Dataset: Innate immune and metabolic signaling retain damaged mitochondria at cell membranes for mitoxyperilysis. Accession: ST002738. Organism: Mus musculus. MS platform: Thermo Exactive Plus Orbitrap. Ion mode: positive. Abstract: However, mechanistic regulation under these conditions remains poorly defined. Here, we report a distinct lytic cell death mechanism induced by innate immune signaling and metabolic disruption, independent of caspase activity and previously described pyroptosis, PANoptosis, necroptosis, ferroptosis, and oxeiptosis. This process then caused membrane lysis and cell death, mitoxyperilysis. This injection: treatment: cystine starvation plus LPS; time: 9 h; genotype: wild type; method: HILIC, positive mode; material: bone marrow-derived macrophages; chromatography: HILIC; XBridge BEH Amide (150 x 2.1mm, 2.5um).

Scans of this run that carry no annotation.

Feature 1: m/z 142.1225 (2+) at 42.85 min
55.0545(443) | 57.0702(999) | 59.0493(23) | 59.0606(36) | 60.0446(141) | 70.0652(59) | 72.0808(21) | 83.0855(87) | 98.0963(22) | 100.0869(27) | 101.0962(51) | 114.0914(23) | 118.9674(73) | 119.0189(65) | 142.1227(336) | 160.0456(30)

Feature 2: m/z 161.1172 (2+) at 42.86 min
55.0714(50) | 57.0701(209) | 59.0494(87) | 60.8652(44) | 66.1237(58) | 66.1663(45) | 71.4304(48) | 80.8080(44) | 87.0440(999) | 89.7288(44) | 98.2874(50) | 99.8271(49) | 103.8568(50) | 105.0699(128) | 106.2517(52) | 117.2764(52) | 119.0855(189) | 133.0647(107) | 133.1012(91) | 147.3980(71) | 171.0336(52) | 173.5320(54)

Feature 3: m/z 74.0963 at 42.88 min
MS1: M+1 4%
74.0600(36) | 74.0964(999)

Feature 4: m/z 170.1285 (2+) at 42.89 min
59.0606(65) | 68.0495(75) | 70.0652(155) | 92.0494(68) | 93.0572(60) | 111.0916(999) | 112.0756(35) | 163.9770(21) | 170.1288(94)

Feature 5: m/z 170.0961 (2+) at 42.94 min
59.0606(61) | 68.0495(80) | 70.0652(146) | 92.0494(82) | 93.0573(77) | 111.0916(999) | 112.0757(38) | 145.9664(21) | 163.9771(27) | 170.0964(805)

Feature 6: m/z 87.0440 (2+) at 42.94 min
53.5466(19) | 55.7559(16) | 58.0653(17) | 58.6481(17) | 59.0493(113) | 64.6494(16) | 67.2909(17) | 69.0336(95) | 69.5627(18) | 70.0652(604) | 87.0440(999)

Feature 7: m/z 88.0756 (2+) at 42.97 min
53.0389(34) | 70.0652(760) | 70.9418(28) | 71.0492(81) | 72.9981(24) | 86.0063(97) | 88.0757(999) | 95.0117(20) | 106.9630(29)

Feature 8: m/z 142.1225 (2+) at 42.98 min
55.0545(193) | 57.0702(437) | 59.9305(140) | 60.0446(55) | 69.9610(45) | 70.9579(26) | 71.9403(22) | 83.0855(46) | 100.0869(29) | 100.9568(43) | 101.0961(24) | 113.9635(38) | 116.9718(73) | 118.9674(999) | 119.0191(25) | 128.9630(24) | 131.9614(52) | 131.9745(40) | 142.1226(128) | 149.9720(62)

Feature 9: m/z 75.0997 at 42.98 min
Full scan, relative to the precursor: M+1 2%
58.0290(9) | 75.0998(999)

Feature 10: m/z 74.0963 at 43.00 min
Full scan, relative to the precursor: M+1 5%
57.0338(5) | 74.0964(999)

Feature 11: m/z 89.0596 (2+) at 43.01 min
50.0033(33) | 51.9503(29) | 52.5736(34) | 58.0290(89) | 71.0685(35) | 72.0443(180) | 72.0807(35) | 72.1436(34) | 72.9371(247) | 73.5983(36) | 74.4258(32) | 74.9975(52) | 77.9986(49) | 80.6363(32) | 80.8461(37) | 84.5010(31) | 87.0040(506) | 89.0596(999) | 90.9476(164) | 91.6222(283) | 96.0094(39) | 108.9583(90)

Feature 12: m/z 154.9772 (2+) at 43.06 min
67.0543(123) | 69.9610(125) | 71.9402(28) | 72.9371(83) | 81.0698(44) | 90.9477(66) | 95.0855(30) | 109.0648(28) | 109.1010(83) | 113.9506(67) | 113.9637(163) | 131.9613(999) | 131.9742(165) | 149.9719(958) | 154.9774(38) | 167.9826(48) | 172.9881(31)
